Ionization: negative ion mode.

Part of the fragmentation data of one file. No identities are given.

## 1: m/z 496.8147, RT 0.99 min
428.919	0.570
390.928	0.486
381.342	0.478
219.484	0.521
219.464	1.000
92.568	0.444
83.819	0.436
62.693	0.429
61.224	0.535
60.322	0.421

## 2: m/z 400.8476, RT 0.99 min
387.812	0.510
282.788	0.470
219.021	1.000
159.273	0.434

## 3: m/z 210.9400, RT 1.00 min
111.045	1.000
99.009	0.463
76.905	0.384
75.070	0.478
52.894	0.387

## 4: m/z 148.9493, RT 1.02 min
139.031	1.000
133.816	0.816
89.386	0.881
69.092	0.907
62.070	0.927
54.378	0.725
53.854	0.845

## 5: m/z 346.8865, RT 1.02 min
319.780	0.634
236.973	0.597
224.708	1.000
99.301	0.645
91.362	0.787
79.857	0.662
78.237	0.624
56.062	0.597

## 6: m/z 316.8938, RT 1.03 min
304.201	0.629
249.086	0.670
180.174	0.513
156.908	1.000
80.023	0.433
78.048	0.486
72.993	0.505

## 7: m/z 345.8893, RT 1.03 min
331.225	0.921
236.142	0.931
223.427	0.994
204.645	0.975
160.396	0.962
111.993	1.000
98.240	0.812
76.241	0.957
56.094	0.827

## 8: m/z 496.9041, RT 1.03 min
417.150	1.000
281.923	0.941
278.404	0.959
188.138	0.990
175.433	0.905
98.409	0.961

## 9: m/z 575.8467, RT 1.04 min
483.850	0.206
393.693	0.189
228.184	0.188
216.109	0.928
178.178	0.167
158.978	1.000
130.983	0.961
114.988	0.280
102.989	0.384
55.951	0.183

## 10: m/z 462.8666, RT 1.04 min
406.879	0.714
217.681	1.000
183.293	0.327
180.578	0.358
70.300	0.352
69.731	0.295
68.455	0.327

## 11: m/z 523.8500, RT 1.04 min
363.069	0.302
216.142	0.767
216.117	1.000
158.978	0.495
65.936	0.278

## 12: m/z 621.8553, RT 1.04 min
601.282	0.947
576.372	0.944
111.066	0.840
54.002	1.000

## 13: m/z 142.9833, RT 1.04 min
89.111	0.888
55.501	0.928
55.459	1.000

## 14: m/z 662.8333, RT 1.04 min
303.829	0.216
215.689	1.000
183.067	0.188
117.741	0.193
82.499	0.170
75.186	0.182
64.019	0.182
54.128	0.176

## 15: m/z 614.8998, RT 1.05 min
526.865	0.196
454.899	0.204
346.964	0.197
216.001	1.000
131.972	0.183
91.995	0.204
86.924	0.167

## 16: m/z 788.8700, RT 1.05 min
546.308	0.209
303.844	0.265
254.768	0.177
216.007	1.000
140.964	0.195
127.888	0.179

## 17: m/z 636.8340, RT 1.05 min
267.582	1.000
161.779	0.881
101.169	0.873
70.849	0.804
66.375	0.820
57.182	0.734
51.747	0.701

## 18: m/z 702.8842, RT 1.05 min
569.772	0.191
416.907	0.201
334.939	0.181
216.232	1.000
100.042	0.170

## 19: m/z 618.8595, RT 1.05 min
500.001	0.203
290.794	0.204
244.180	0.168
216.101	1.000
118.878	0.195

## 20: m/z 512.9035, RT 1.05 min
249.232	0.061
216.188	0.221
158.978	1.000
130.983	0.883
114.989	0.122
102.988	0.216
86.994	0.115

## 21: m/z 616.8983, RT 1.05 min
216.248	1.000
183.246	0.199
144.641	0.180
58.458	0.240
56.954	0.185

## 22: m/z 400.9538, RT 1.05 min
311.314	0.752
158.979	1.000
84.927	0.680
80.302	0.729
61.701	0.734

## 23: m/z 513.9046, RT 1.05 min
223.365	1.000
145.919	0.608
100.888	0.697
75.502	0.632
57.320	0.704

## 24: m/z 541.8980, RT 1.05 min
278.178	0.079
174.999	0.079
159.979	0.278
158.978	1.000
131.984	0.113
130.983	0.979
114.989	0.177
102.989	0.224
86.994	0.193
70.999	0.085

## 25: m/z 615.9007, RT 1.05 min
155.042	0.966
122.690	1.000

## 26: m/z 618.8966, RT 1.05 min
574.842	0.204
216.111	1.000
187.414	0.182
145.045	0.182
138.591	0.191
114.679	0.185
91.227	0.191
71.405	0.194
70.771	0.199
56.193	0.205

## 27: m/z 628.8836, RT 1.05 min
216.072	1.000
216.050	0.495
196.907	0.265
65.026	0.252

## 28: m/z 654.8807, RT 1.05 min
444.557	0.185
305.545	0.198
282.931	0.176
215.989	1.000
205.549	0.178
164.970	0.183
75.486	0.173
72.168	0.154
71.588	0.157
59.400	0.160

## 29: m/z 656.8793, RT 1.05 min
472.225	0.177
412.239	0.191
405.828	0.180
377.076	0.175
294.742	0.188
222.106	0.191
216.040	1.000
141.995	0.164
100.133	0.199
95.969	0.163

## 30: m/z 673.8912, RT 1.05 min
413.296	0.314
215.939	1.000
215.914	0.648
160.864	0.281
70.074	0.330
62.042	0.281

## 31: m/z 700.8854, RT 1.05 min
691.233	1.000
644.955	0.792
280.940	0.813
136.068	0.768
94.095	0.755

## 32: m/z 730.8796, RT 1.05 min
469.185	0.194
274.263	0.195
246.205	0.179
216.321	1.000
145.256	0.175
126.565	0.190
89.242	0.166
76.629	0.178
57.449	0.190

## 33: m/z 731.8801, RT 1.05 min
411.857	0.932
284.785	1.000
147.211	0.932
65.894	0.835

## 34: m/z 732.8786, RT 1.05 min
323.735	0.973
303.851	1.000
123.955	0.892
115.871	0.924

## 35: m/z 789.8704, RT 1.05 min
391.988	0.823
389.268	1.000
316.044	0.860
180.780	0.753
67.013	0.954
60.046	0.794
57.080	0.818

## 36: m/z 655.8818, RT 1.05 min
223.361	0.589
223.338	1.000
142.627	0.660
130.770	0.601
74.153	0.540
66.040	0.670
57.381	0.623

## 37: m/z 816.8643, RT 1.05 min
349.954	0.219
335.136	0.205
323.947	0.198
308.205	0.211
216.083	1.000

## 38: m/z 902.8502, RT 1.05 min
847.314	0.221
833.758	0.217
655.192	0.229
529.879	0.205
526.336	0.235
502.198	0.192
363.803	0.207
216.053	1.000

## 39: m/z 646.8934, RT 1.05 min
303.845	1.000
270.456	0.857
165.752	0.748
86.324	0.670
62.129	0.764
56.166	0.558
52.627	0.627

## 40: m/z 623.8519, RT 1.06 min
554.195	0.198
521.169	0.225
216.148	1.000
168.080	0.191

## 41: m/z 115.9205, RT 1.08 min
115.921	0.971
108.418	0.040
100.926	0.061
99.926	1.000
85.515	0.043

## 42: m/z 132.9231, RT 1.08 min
82.686	1.000
55.124	0.995
51.701	0.971

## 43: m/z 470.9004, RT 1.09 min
272.960	0.644
218.961	0.124
158.978	1.000
130.983	0.730
114.988	0.254
102.989	0.103
86.993	0.096
51.007	0.066

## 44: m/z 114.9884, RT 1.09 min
102.989	0.134
99.926	1.000
64.751	0.101
59.796	0.112
59.077	0.082

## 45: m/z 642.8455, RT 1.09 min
348.212	0.339
298.096	0.277
275.060	0.319
242.041	0.299
216.054	1.000
216.028	0.572
122.106	0.243
85.926	0.300
69.977	0.248

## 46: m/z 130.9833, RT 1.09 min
117.605	0.815
95.089	0.864
84.593	1.000
84.498	0.744
66.067	0.947
61.095	0.873

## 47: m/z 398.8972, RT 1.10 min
332.948	0.560
304.949	0.329
276.956	0.407
216.126	1.000
104.047	0.220
58.064	0.196

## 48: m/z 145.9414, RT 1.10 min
123.195	0.751
119.490	0.756
108.074	0.850
95.835	0.790
93.376	0.757
92.175	0.958
76.552	0.777
76.291	0.863
67.657	0.790
59.061	1.000

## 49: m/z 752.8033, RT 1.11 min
433.639	0.409
322.617	0.541
217.462	1.000
217.438	0.919
143.067	0.451
106.942	0.390
97.435	0.363
83.553	0.407
65.364	0.372

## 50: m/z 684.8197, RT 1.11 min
530.049	0.168
442.814	0.191
216.015	1.000
148.363	0.172
90.790	0.185
80.430	0.159

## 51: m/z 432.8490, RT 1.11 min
298.018	0.245
217.238	1.000
158.979	0.507
150.947	0.332

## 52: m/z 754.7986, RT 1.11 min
488.431	0.233
288.101	0.177
215.757	1.000
56.912	0.206

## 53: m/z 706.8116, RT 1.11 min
454.129	0.397
218.781	1.000
70.702	0.416
63.105	0.416

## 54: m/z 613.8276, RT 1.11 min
324.186	0.909
228.066	1.000
128.972	0.843
126.638	0.951
122.686	0.890
102.189	0.979

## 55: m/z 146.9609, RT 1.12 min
100.112	0.989
98.877	0.982
89.173	1.000
70.828	0.874

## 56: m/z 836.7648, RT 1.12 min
692.728	0.865
622.304	1.000
379.233	0.750
304.967	0.982
293.256	0.931
236.878	0.890
68.965	0.705
59.063	0.785

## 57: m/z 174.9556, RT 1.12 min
174.956	0.107
160.977	0.057
146.961	1.000
132.982	0.023
118.966	0.494
102.971	0.018

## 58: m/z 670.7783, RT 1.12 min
561.093	0.196
532.473	0.205
515.226	0.232
383.982	0.197
376.730	0.191
286.097	0.199
215.918	1.000

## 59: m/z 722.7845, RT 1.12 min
256.153	0.167
215.804	1.000
170.352	0.201
148.739	0.204
89.693	0.150
87.580	0.171
63.298	0.172
61.651	0.148

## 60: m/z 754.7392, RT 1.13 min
640.786	0.807
303.836	1.000
243.139	0.684
241.983	0.738
127.035	0.735
94.097	0.743

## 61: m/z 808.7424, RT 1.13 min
589.398	0.999
321.873	0.954
303.831	1.000
214.234	0.884
211.222	0.913
140.092	0.840

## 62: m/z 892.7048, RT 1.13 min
853.720	0.204
812.665	0.200
798.521	0.203
434.855	0.169
340.848	0.199
322.897	0.198
216.166	1.000
186.165	0.216
182.879	0.184

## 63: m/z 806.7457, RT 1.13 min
569.696	0.210
521.581	0.173
395.663	0.174
264.095	0.190
216.044	1.000

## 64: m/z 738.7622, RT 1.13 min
647.499	0.927
353.737	1.000
186.787	0.844
140.979	0.798

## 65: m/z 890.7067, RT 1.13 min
526.741	0.206
437.702	0.173
359.109	0.227
303.888	0.231
223.204	0.165
216.123	1.000

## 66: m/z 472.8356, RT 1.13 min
304.914	0.736
276.918	0.013
248.924	0.015
219.753	0.011
174.956	1.000
160.976	0.036
146.961	0.800
118.966	0.116

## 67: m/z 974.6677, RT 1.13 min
632.447	0.457
230.083	0.380
217.111	1.000
139.965	0.408
128.052	0.320

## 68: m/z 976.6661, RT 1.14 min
739.000	0.337
695.348	0.377
619.441	0.323
474.125	0.319
238.754	0.292
216.271	1.000
216.245	0.511

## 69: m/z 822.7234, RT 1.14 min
473.472	0.245
406.469	0.254
377.542	0.235
283.214	0.291
216.444	1.000
165.382	0.253
133.349	0.258
98.335	0.226
83.397	0.249
62.564	0.249

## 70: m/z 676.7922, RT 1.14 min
591.086	1.000
522.284	0.982
372.376	0.994
272.880	0.838

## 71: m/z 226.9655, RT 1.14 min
218.090	0.020
159.980	0.060
158.978	0.897
144.999	0.026
131.984	0.054
130.983	1.000
114.988	0.216
102.989	0.204
86.994	0.156
70.999	0.077

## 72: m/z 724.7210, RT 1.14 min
215.992	1.000
136.113	0.224
134.000	0.235
97.908	0.204
87.016	0.251
59.040	0.193

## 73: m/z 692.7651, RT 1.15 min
235.367	0.182
216.146	1.000
215.589	0.189
165.367	0.169
159.267	0.192
133.445	0.158
92.918	0.192
92.317	0.199
59.672	0.174
52.364	0.166

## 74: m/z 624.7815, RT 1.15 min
269.485	0.190
258.834	0.217
245.440	0.202
216.287	1.000
151.601	0.192
149.456	0.161
65.521	0.172
59.922	0.166

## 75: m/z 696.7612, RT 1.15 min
217.073	1.000
184.998	0.266
161.920	0.353
90.962	0.294
71.044	0.306

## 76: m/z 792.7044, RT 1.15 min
734.121	0.182
593.917	0.196
460.083	0.189
437.075	0.183
413.122	0.193
381.162	0.189
265.958	0.163
247.986	0.167
238.296	0.161
215.940	1.000

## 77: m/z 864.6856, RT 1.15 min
522.871	0.426
411.822	0.385
216.765	1.000
172.141	0.402
155.906	0.324
113.875	0.324

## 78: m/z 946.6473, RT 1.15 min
589.131	0.195
303.834	0.210
215.927	1.000
215.909	0.207

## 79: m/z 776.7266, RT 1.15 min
707.706	0.970
668.608	0.919
448.509	1.000
289.737	0.886

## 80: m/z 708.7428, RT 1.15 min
664.804	0.237
655.768	0.230
395.978	0.235
266.963	0.213
216.028	1.000
106.039	0.233

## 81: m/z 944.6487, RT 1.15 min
815.228	1.000
374.877	0.821
325.946	0.776
301.119	0.770
275.831	0.749
79.024	0.663

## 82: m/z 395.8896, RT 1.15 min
384.395	0.251
323.873	0.203
315.810	0.220
246.960	0.270
216.051	1.000
190.029	0.199

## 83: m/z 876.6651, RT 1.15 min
528.662	0.480
414.361	0.545
352.226	0.423
320.124	0.558
250.104	0.466
219.212	1.000
186.121	0.479
148.821	0.531

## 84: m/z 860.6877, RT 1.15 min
392.932	0.182
279.043	0.182
272.816	0.174
221.951	0.191
215.939	1.000
213.828	0.191

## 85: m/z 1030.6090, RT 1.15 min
527.860	0.314
464.965	0.302
215.964	1.000
175.174	0.303
146.883	0.228
89.875	0.240

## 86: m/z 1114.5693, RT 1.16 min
406.732	0.282
249.749	0.272
217.417	1.000
86.948	0.222

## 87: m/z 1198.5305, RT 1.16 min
723.749	0.811
516.175	0.887
416.332	1.000
265.590	0.761

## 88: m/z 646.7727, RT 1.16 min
561.169	0.175
516.099	0.167
474.362	0.196
436.428	0.173
404.006	0.182
291.772	0.190
215.872	1.000
208.211	0.212
178.080	0.168
83.063	0.141

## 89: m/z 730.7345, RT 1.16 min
618.409	1.000
458.042	0.846
289.836	0.924
176.057	0.995
150.991	0.802
127.997	0.937

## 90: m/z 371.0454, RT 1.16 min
287.084	0.255
241.079	1.000
224.052	0.763
218.067	0.124
196.058	0.660
158.978	0.140
157.994	0.112
131.082	0.136
130.983	0.137
118.931	0.094

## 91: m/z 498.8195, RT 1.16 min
299.132	0.394
240.171	0.360
160.976	1.000
158.978	0.775
132.981	0.784
126.038	0.412
78.959	0.403
51.029	0.366

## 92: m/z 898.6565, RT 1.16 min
603.024	0.973
588.795	0.982
331.825	0.936
151.952	1.000

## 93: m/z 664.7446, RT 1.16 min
593.801	0.800
514.029	0.741
446.339	0.790
414.322	0.921
332.948	0.788
328.732	0.754
303.822	1.000
195.124	0.723
158.979	0.791
96.058	0.730

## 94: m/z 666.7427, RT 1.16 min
485.450	1.000
374.106	0.826
268.000	0.750
143.174	0.785

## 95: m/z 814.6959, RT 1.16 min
237.174	0.288
217.272	1.000
187.941	0.260
146.190	0.282

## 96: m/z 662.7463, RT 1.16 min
577.401	0.175
421.980	0.211
278.001	0.175
215.940	1.000
186.139	0.200
148.074	0.161

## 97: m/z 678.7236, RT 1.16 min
615.721	0.258
554.498	0.325
451.223	0.246
216.167	0.405
216.141	1.000
76.031	0.263

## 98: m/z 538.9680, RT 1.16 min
287.084	1.000
241.078	0.704
224.053	0.752
215.969	0.263
196.058	0.575
178.046	0.124
158.978	0.665
130.983	0.358
118.930	0.153
114.988	0.122

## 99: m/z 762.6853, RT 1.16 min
599.153	0.549
594.421	0.482
217.135	1.000
178.818	0.437
176.867	0.428

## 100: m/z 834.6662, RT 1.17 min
557.784	0.247
477.193	0.246
428.032	0.258
347.275	0.211
217.110	1.000

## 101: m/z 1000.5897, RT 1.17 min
242.445	0.221
216.254	1.000
216.231	0.441
120.791	0.197

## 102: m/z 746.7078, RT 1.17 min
288.133	0.225
215.884	0.449
215.859	1.000
207.907	0.233
111.866	0.243
54.029	0.208

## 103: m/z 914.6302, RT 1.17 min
771.412	0.163
623.122	0.174
408.910	0.167
406.839	0.165
301.355	0.167
215.872	1.000
133.936	0.165

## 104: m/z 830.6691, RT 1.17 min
303.846	0.239
267.220	0.206
216.127	1.000
150.607	0.197
133.814	0.192
77.257	0.175
60.283	0.207

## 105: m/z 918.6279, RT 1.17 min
322.810	0.216
216.150	1.000
160.014	0.208
102.697	0.207
73.584	0.185

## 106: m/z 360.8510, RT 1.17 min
257.112	0.035
224.921	0.166
216.250	0.060
216.225	0.125
134.925	0.105
102.952	0.035
96.969	0.105
88.988	1.000
78.959	0.216
60.993	0.122

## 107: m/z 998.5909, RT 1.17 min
886.834	0.568
575.171	0.573
526.400	0.583
503.181	0.611
465.163	0.548
377.888	0.602
370.974	0.625
218.184	0.804
218.163	1.000
190.209	0.547

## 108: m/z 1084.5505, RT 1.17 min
865.882	0.442
650.284	0.399
500.620	0.415
403.434	0.403
383.576	0.427
217.385	1.000

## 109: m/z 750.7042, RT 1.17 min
602.652	0.226
250.029	0.211
215.943	1.000
78.902	0.189

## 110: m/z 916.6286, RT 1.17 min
640.918	1.000
350.182	0.772
228.243	0.773
199.034	0.757
82.063	0.786

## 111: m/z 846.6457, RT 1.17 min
294.780	0.319
216.263	1.000
216.238	0.517
144.098	0.278

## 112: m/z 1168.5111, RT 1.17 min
397.966	0.848
348.613	0.824
269.935	1.000
194.144	0.827

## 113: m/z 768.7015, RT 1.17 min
437.381	0.533
220.524	1.000
161.304	0.456
152.338	0.467
123.203	0.521
102.572	0.476
82.165	0.562
71.867	0.497

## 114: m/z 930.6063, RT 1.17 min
523.294	0.360
518.625	0.347
216.895	1.000
152.015	0.292

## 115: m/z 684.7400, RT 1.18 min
493.977	0.562
453.487	0.460
219.476	1.000
104.901	0.426
74.480	0.377
67.591	0.440
56.528	0.413
54.619	0.444

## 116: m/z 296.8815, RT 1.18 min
216.580	0.028
128.959	1.000

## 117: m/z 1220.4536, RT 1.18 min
1059.199	0.443
708.903	0.347
217.104	0.656
217.082	1.000
199.037	0.340
103.928	0.345

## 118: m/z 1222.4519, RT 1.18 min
836.227	0.889
810.120	0.771
754.154	0.667
722.496	0.617
611.799	0.785
303.844	1.000
